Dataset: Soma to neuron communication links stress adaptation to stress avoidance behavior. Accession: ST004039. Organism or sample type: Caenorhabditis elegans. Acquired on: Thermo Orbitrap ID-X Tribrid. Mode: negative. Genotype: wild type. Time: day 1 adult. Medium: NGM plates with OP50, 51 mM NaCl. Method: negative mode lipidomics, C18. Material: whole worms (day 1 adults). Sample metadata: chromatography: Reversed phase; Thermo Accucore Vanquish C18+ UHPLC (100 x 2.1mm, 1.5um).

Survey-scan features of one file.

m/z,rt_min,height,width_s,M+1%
429.2852,10.17,6.8e4,297,-
341.1236,10.17,6.3e4,314,-
340.2933,10.17,6.2e4,141,-
402.2209,10.17,5.3e4,12,-
483.3685,10.17,5.0e4,212,-
476.2577,10.17,5.0e4,78,-
471.3322,10.17,4.8e4,15,-
673.4804,10.20,1.7e5,11,-
692.3227,10.20,7.4e4,6,-
315.2174,10.20,7.3e4,578,-
416.2366,10.20,6.3e4,111,-
274.1011,10.20,6.2e4,56,-
573.3275,10.20,5.2e4,154,-
467.3373,10.20,4.8e4,38,-
497.3841,10.20,4.7e4,33,-
367.1757,10.20,4.6e4,24,-
779.4853,10.22,1.9e5,8,67
341.2692,10.22,8.9e4,315,-
413.2903,10.22,8.7e4,273,-
825.5438,10.22,8.2e4,14,-
702.4728,10.22,7.1e4,8,-
405.2488,10.22,6.4e4,35,-
381.3005,10.22,5.8e4,37,-
722.4635,10.25,1.4e5,11,40
934.5770,10.25,1.3e5,11,53
385.2954,10.25,8.5e4,78,-
838.5586,10.25,7.9e4,14,-
724.5140,10.25,7.3e4,8,-
705.4726,10.27,1.6e5,11,61
707.4888,10.27,7.4e4,9,-
485.3114,10.27,5.5e4,135,-
533.3328,10.27,4.8e4,14,-
861.5483,10.30,2.2e5,9,53
816.5533,10.30,1.5e5,12,47
297.2068,10.30,8.1e4,324,-
559.3483,10.30,6.9e4,38,-
416.2002,10.30,5.5e4,38,-
513.2699,10.30,5.4e4,102,-
453.3580,10.30,5.4e4,33,-
781.5024,10.33,7.1e4,14,-
910.5773,10.33,6.7e4,6,-
253.1807,10.33,6.2e4,47,-
300.1531,10.33,5.8e4,88,-
325.3109,10.33,5.5e4,143,-
415.3059,10.33,4.9e4,37,-
474.2858,10.33,4.7e4,27,-
792.5659,10.33,4.7e4,6,-
897.5479,10.35,1.9e5,8,-
748.5118,10.35,9.1e4,8,-
685.4802,10.38,1.9e5,8,45
427.3423,10.38,5.4e4,84,-
573.2911,10.38,5.4e4,166,-
724.4909,10.40,3.4e5,9,47
313.0781,10.40,2.4e5,11,-
791.5902,10.40,7.3e4,6,-
543.2805,10.40,5.2e4,90,-
549.5244,10.40,5.2e4,6,-
465.4307,10.43,6.6e4,14,-
311.1133,10.43,6.2e4,300,-
281.1756,10.43,5.0e4,99,-
948.5926,10.45,2.3e5,12,59
457.3164,10.45,4.7e4,38,-
787.6292,10.48,4.3e5,8,49
760.5121,10.48,2.3e5,9,72
849.6190,10.48,1.2e5,8,-
643.5511,10.48,1.0e5,8,-
764.5432,10.48,8.4e4,6,-
869.5624,10.48,7.1e4,11,-
507.2441,10.48,5.1e4,43,-
700.3232,10.50,2.7e5,14,-
728.5225,10.50,1.8e5,11,44
598.3048,10.50,1.4e5,9,39
257.2119,10.50,4.8e4,61,-
257.2394,10.50,4.7e4,21,-
816.5746,10.53,5.0e4,6,-
766.5377,10.55,4.5e5,11,53
786.5276,10.55,4.2e5,14,45
735.4961,10.55,2.7e5,9,-
421.3294,10.55,1.6e5,8,-
742.5384,10.55,6.7e4,12,-
856.5952,10.55,5.5e4,6,-
471.2958,10.55,4.7e4,35,-
499.4726,10.60,2.4e5,8,35
776.5224,10.60,2.2e5,9,47
573.4729,10.60,5.8e4,6,-
910.5773,10.63,1.8e5,15,54
814.5589,10.63,1.3e5,11,-
427.2695,10.63,6.2e4,324,-
711.4963,10.63,5.9e4,11,-
688.4913,10.66,3.7e5,8,37
885.5478,10.66,1.6e5,8,61
339.2172,10.66,4.9e4,107,-
410.3634,10.68,3.6e5,9,34
657.5307,10.68,8.0e4,8,-
795.6462,10.68,6.6e4,8,-
790.5371,10.68,5.8e4,12,-
465.2337,10.68,5.3e4,37,-
754.5378,10.71,2.1e5,14,50
798.5279,10.71,1.0e5,9,-
782.5323,10.71,7.0e4,9,-
872.5616,10.71,6.5e4,14,-
353.1601,10.71,6.5e4,391,-
1483.0561,10.71,5.3e4,6,-
346.1583,10.71,5.1e4,12,-
420.2315,10.71,4.7e4,59,-
497.3478,10.71,4.6e4,41,-
671.5462,10.73,4.0e5,8,43
707.4885,10.73,1.6e5,11,41
743.4859,10.73,1.3e5,9,-
387.2746,10.73,6.4e4,75,-
737.5117,10.76,3.3e5,9,-
662.4758,10.76,1.5e5,8,-
1470.0527,10.76,6.8e4,6,81
478.2371,10.76,5.8e4,111,-
744.5176,10.78,1.8e5,12,48
749.5107,10.78,1.8e5,11,-
545.3325,10.78,5.1e4,26,-
820.5496,10.78,4.7e4,8,-
770.5328,10.81,3.0e5,9,54
747.5171,10.81,1.6e5,11,53
898.5775,10.81,1.2e5,9,-
820.5099,10.81,1.1e5,8,-
380.3529,10.83,1.2e5,6,-
503.2857,10.83,1.1e5,479,-
456.4053,10.83,8.7e4,6,-
427.2332,10.83,8.0e4,152,-
545.2599,10.83,6.5e4,274,-
559.2755,10.83,5.5e4,160,-
467.3373,10.83,5.3e4,35,-
404.2002,10.83,4.9e4,23,-
836.5428,10.86,1.1e5,8,45
417.2488,10.86,1.1e5,291,-
600.5204,10.86,9.6e4,6,-
445.2801,10.86,7.0e4,211,-
301.0926,10.86,5.3e4,43,-
274.1011,10.86,4.9e4,128,-
778.5590,10.88,7.7e4,8,-
411.2019,10.88,5.5e4,12,-
521.2599,10.88,4.8e4,38,-
474.2860,10.88,4.8e4,23,-
832.5095,10.91,3.0e5,11,52
455.3736,10.91,6.1e4,46,-
477.2336,10.93,1.9e5,689,-
471.2594,10.93,9.4e4,307,-
784.5485,10.93,8.9e4,18,-
840.5744,10.96,4.4e5,9,53
598.5048,10.96,7.7e4,8,-
373.2590,10.96,4.7e4,47,-
425.3995,11.01,1.9e5,11,-
824.5436,11.01,1.1e5,12,46
700.3232,11.04,3.1e5,14,34
778.5380,11.04,1.9e5,9,61
804.5532,11.04,1.4e5,11,61
453.3579,11.04,5.3e4,53,-
716.5227,11.06,1.8e5,11,52
881.5658,11.06,5.4e4,11,-
879.6499,11.06,5.2e4,6,-
864.5744,11.09,1.8e5,11,57
744.5540,11.09,4.8e4,9,-
960.5926,11.11,2.3e5,14,70
657.4729,11.14,1.7e5,8,45
664.3962,11.16,2.3e5,9,34
812.5434,11.16,1.8e5,12,58
371.2434,11.16,8.0e4,271,-
846.5256,11.16,5.3e4,6,-
662.4759,11.19,4.0e5,9,36
720.4962,11.19,7.9e4,9,-
481.4257,11.19,6.7e4,9,-
300.1531,11.19,5.4e4,116,-
936.5931,11.21,1.3e5,9,46
520.2839,11.21,5.6e4,38,-
577.3225,11.21,5.3e4,71,-
507.2441,11.21,4.8e4,50,-
836.5427,11.24,1.0e5,11,-
898.5774,11.24,8.1e4,8,-
405.2488,11.24,5.5e4,55,-
778.5589,11.26,3.3e5,11,53
742.5382,11.26,3.1e5,11,47
331.2123,11.26,5.3e4,125,-
393.2124,11.26,4.8e4,81,-
404.2002,11.26,4.7e4,14,-
746.5121,11.29,4.0e5,11,56
775.5952,11.29,1.6e5,9,49
683.4885,11.29,1.5e5,12,45
832.5098,11.29,9.8e4,9,-
749.5109,11.34,6.6e4,9,-
399.3110,11.34,4.9e4,50,-
389.1449,11.34,4.9e4,12,-
471.2958,11.34,4.7e4,23,-
563.4676,11.37,1.7e5,17,35
1472.0689,11.37,1.2e5,20,135
469.3529,11.37,7.0e4,174,-
796.5482,11.37,6.5e4,12,-
790.5595,11.39,5.0e4,6,-
924.5930,11.44,2.2e5,12,54
587.4887,11.44,1.8e5,8,35
757.5011,11.44,1.5e5,9,54
770.5332,11.44,1.4e5,14,45
886.5780,11.44,8.3e4,12,-
770.4944,11.47,7.3e4,17,-
284.1218,11.47,4.8e4,20,-
353.3420,11.49,3.0e5,9,24
543.3169,11.49,5.1e4,36,-
758.5329,11.52,2.0e5,9,44
790.5380,11.54,2.0e5,8,46
808.5481,11.54,1.7e5,11,54
761.5325,11.54,1.3e5,9,-
796.5095,11.54,7.2e4,11,-
357.2641,11.54,6.6e4,444,-
397.2954,11.54,6.2e4,428,-
289.9924,11.54,5.7e4,88,-
411.2019,11.54,5.6e4,93,-
808.5109,11.57,8.5e4,12,-
281.1392,11.57,8.0e4,137,-
824.5431,11.57,6.0e4,8,-
261.1704,11.57,4.8e4,81,-
898.5773,11.59,2.3e5,11,51
1484.0691,11.59,9.3e4,8,104
802.5590,11.59,9.0e4,9,-
683.4890,11.59,4.8e4,6,-
376.1688,11.59,4.7e4,50,-
880.6055,11.62,3.5e5,21,-
676.4912,11.62,1.1e5,9,-
273.1705,11.62,7.1e4,393,-
882.6120,11.62,6.6e4,17,-
416.2001,11.62,5.0e4,26,-
780.5534,11.64,2.3e5,14,43
309.1341,11.64,5.2e4,23,-
555.3834,11.67,2.5e5,8,42
748.5276,11.67,1.3e5,9,53
787.5871,11.67,1.1e5,17,-
774.5636,11.67,7.1e4,15,-
365.2671,11.67,5.6e4,17,-
589.2862,11.67,5.1e4,24,-
725.5119,11.69,1.5e5,9,-
473.2023,11.69,6.2e4,149,-
742.5376,11.72,2.3e5,11,43
645.4728,11.72,1.8e5,9,40
669.5301,11.72,1.7e5,9,56
719.5819,11.72,1.6e5,8,-
687.4960,11.72,9.2e4,15,-
782.5337,11.72,6.4e4,6,-
633.5224,11.75,1.8e5,6,-
640.5518,11.75,1.5e5,6,-
788.5897,11.75,1.4e5,11,-
757.5283,11.75,1.1e5,6,-
936.5931,11.75,1.0e5,11,-
739.5694,11.75,9.7e4,6,-
711.5383,11.75,5.7e4,6,-
674.5200,11.77,2.2e5,9,53
743.6036,11.77,9.5e4,8,-
858.5247,11.77,8.5e4,8,-
305.1239,11.77,7.3e4,88,-
258.1425,11.77,6.1e4,126,-
485.3478,11.77,5.5e4,26,-
531.2442,11.77,5.2e4,87,-
402.2209,11.77,5.0e4,46,-
499.3271,11.77,4.9e4,79,-
329.1967,11.80,1.0e5,467,-
647.5017,11.80,9.8e4,9,-
654.5308,11.80,9.0e4,6,-
657.5303,11.82,4.6e5,11,38
1424.1510,11.82,1.4e5,5,83
733.5615,11.82,1.2e5,9,52
316.1480,11.82,6.8e4,364,-
345.1186,11.82,5.0e4,46,-
633.3847,11.82,4.9e4,11,-
814.5928,11.82,4.7e4,8,-
730.5382,11.85,2.2e5,11,55
399.2019,11.85,1.3e5,560,-
948.5924,11.85,9.4e4,9,-
797.6026,11.85,8.8e4,9,-
411.3110,11.85,8.1e4,336,-
810.6123,11.87,4.8e5,9,-
301.0926,11.87,4.9e4,81,-
800.5434,11.90,4.1e5,11,47
261.1704,11.90,5.8e4,18,-
331.2124,11.90,5.3e4,49,-
521.2599,11.90,4.8e4,52,-
709.5044,11.92,1.0e5,12,49
834.5255,11.92,7.3e4,8,-
587.4888,11.95,1.2e5,8,-
465.2336,11.95,4.7e4,23,-
671.4886,11.97,4.2e5,9,45
761.5325,11.97,2.1e5,9,56
411.2746,11.97,4.6e4,24,-
796.5100,12.00,9.8e4,9,43
808.5485,12.02,2.6e5,9,55
950.6081,12.02,1.3e5,11,64
424.3792,12.02,1.1e5,8,-
1486.0834,12.02,7.6e4,9,-
755.5416,12.02,5.7e4,6,-
281.1756,12.02,5.0e4,73,-
297.1705,12.05,8.5e4,382,-
420.2316,12.05,5.6e4,34,-
1456.0370,12.08,8.3e4,8,78
734.5121,12.08,6.9e4,6,-
962.6085,12.08,6.6e4,14,-
756.5534,12.10,1.8e5,8,47
1482.0534,12.10,1.7e5,8,107
443.1918,12.10,7.2e4,29,-
295.1549,12.10,5.3e4,37,-
697.5042,12.13,3.0e5,9,51
822.5257,12.13,2.1e5,14,44
1444.0380,12.13,9.3e4,6,97
545.3327,12.13,4.8e4,20,-
409.3318,12.13,4.7e4,61,-
381.3005,12.13,4.7e4,29,-
522.4884,12.15,1.0e5,6,-
838.5949,12.15,5.2e4,9,-
334.1587,12.15,4.8e4,27,-
543.3170,12.15,4.8e4,18,-
764.5222,12.18,3.6e5,9,59
470.4210,12.18,6.8e4,6,-
325.2745,12.18,6.4e4,321,-
844.5964,12.18,4.8e4,6,-
854.5900,12.20,2.5e5,9,56
780.5537,12.20,2.0e5,9,55
772.5485,12.20,7.1e4,24,-
784.5099,12.23,8.6e4,11,-
614.5360,12.23,8.4e4,6,-
394.3685,12.23,8.1e4,6,-
365.2668,12.23,6.2e4,9,-
700.3726,12.25,8.6e4,8,-
818.5686,12.25,7.2e4,6,-
796.5103,12.28,1.1e5,8,-
705.3156,12.28,9.1e4,6,-
820.5489,12.28,6.3e4,14,-
792.5535,12.30,1.9e5,9,47
892.6052,12.30,1.8e5,11,52
754.5284,12.30,1.6e5,8,-
778.5382,12.30,1.5e5,11,50
645.2948,12.30,9.2e4,8,-
1474.0847,12.30,8.9e4,18,103
612.5201,12.30,7.2e4,8,-
285.2708,12.30,6.7e4,52,-
748.5273,12.33,1.4e5,11,52
751.5271,12.33,8.6e4,9,-
784.5482,12.35,2.7e5,11,57
1486.0847,12.35,2.2e5,11,92
830.5384,12.35,9.2e4,11,-
513.3063,12.35,5.4e4,135,-
788.5431,12.38,1.9e5,14,57
816.5747,12.38,1.8e5,12,66
758.5331,12.38,1.6e5,12,44
733.5612,12.41,8.1e4,9,-
674.5205,12.41,6.3e4,6,-
429.3215,12.41,5.3e4,11,-
912.5929,12.43,2.9e5,17,59
657.5306,12.43,1.5e5,9,43
787.5479,12.43,1.1e5,11,-
833.5648,12.43,7.3e4,18,64
391.2332,12.43,6.1e4,228,-
443.4100,12.46,2.2e5,8,-
676.4912,12.46,1.4e5,8,43
478.2371,12.46,6.6e4,90,-
309.2796,12.46,5.6e4,84,-
794.5689,12.48,4.7e5,9,49
894.6211,12.48,2.5e5,9,50
760.5271,12.48,2.1e5,8,63
313.0782,12.48,1.7e5,9,-
713.5117,12.48,7.0e4,17,-
297.0469,12.48,5.4e4,8,-
869.6089,12.51,1.6e5,15,-
767.6027,12.51,1.4e5,9,-
531.2806,12.51,1.0e5,403,-
529.4467,12.51,9.4e4,8,-
415.3060,12.51,5.0e4,56,-
723.5197,12.53,4.2e5,8,47
806.5688,12.53,2.6e5,11,51
826.5587,12.53,1.2e5,8,47
842.5898,12.56,3.5e5,11,45
547.2756,12.56,9.5e4,105,-
644.5463,12.56,8.0e4,6,-
700.4787,12.56,7.3e4,6,-
455.3373,12.56,6.5e4,198,-
476.2576,12.56,5.6e4,123,-
446.2472,12.56,5.2e4,17,-
389.1448,12.56,4.8e4,29,-
756.5537,12.58,3.0e5,9,-
443.2470,12.58,2.7e5,12,-
459.2594,12.58,1.7e5,562,-
701.5116,12.58,1.6e5,9,-
792.5746,12.58,1.6e5,11,-
415.2695,12.58,6.8e4,438,-
387.2747,12.58,6.8e4,61,-
427.3423,12.58,5.2e4,160,-
409.2954,12.58,5.1e4,75,-
846.5249,12.61,4.1e5,12,50
820.6155,12.61,3.9e5,8,47
808.5486,12.61,2.8e5,8,55
863.5640,12.61,1.1e5,9,57
429.2488,12.61,1.0e5,440,-
376.2053,12.61,4.8e4,30,-
709.5506,12.63,2.4e5,9,42
864.6105,12.63,1.8e5,11,59
917.6015,12.63,1.6e5,6,-
295.1548,12.63,6.6e4,69,-
397.2589,12.63,6.4e4,312,-
589.3226,12.63,6.4e4,111,-
